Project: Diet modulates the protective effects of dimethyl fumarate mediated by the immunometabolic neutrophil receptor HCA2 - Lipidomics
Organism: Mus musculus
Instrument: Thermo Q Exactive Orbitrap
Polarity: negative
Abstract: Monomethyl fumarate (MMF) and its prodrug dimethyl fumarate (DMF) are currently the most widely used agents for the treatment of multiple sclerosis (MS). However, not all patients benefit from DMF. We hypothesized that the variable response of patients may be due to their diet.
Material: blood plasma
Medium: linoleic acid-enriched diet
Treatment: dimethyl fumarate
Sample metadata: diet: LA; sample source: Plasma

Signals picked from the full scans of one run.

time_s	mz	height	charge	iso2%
865	1120.865	5.2e4	-	-
865	1076.652	5.1e4	-	-
865	922.659	4.2e4	-	-
865	937.673	4.1e4	-	-
867	666.512	5.2e5	-	-
867	864.659	2.5e5	1	-
867	716.527	1.2e5	1	-
867	828.579	1.1e5	-	-
867	738.891	5.4e4	-	-
867	578.871	5.1e4	-	-
867	806.879	5.1e4	-	-
867	934.621	4.4e4	-	-
867	640.591	4.0e4	-	-
870	655.338	6.5e5	1	65
870	689.411	4.3e5	1	-
870	866.631	2.9e5	1	-
870	679.382	2.8e5	-	-
870	588.900	2.5e5	-	-
870	848.583	2.3e5	1	-
870	720.394	2.1e5	-	-
870	734.446	2.0e5	-	-
870	520.912	2.0e5	-	-
870	692.385	1.9e5	1	-
870	673.400	1.6e5	-	-
870	663.372	1.6e5	-	-
870	656.888	1.5e5	-	-
870	325.185	1.4e5	1	-
870	394.892	1.3e5	-	-
870	916.570	1.2e5	1	-
870	724.876	1.1e5	-	-
870	602.916	1.0e5	-	-
870	378.154	9.4e4	1	-
870	311.169	9.3e4	-	-
870	311.202	8.7e4	-	-
870	316.948	8.0e4	-	-
870	670.904	7.7e4	-	-
870	534.928	7.2e4	-	-
870	984.558	7.1e4	1	-
870	452.924	7.1e4	-	-
870	792.863	6.8e4	-	-
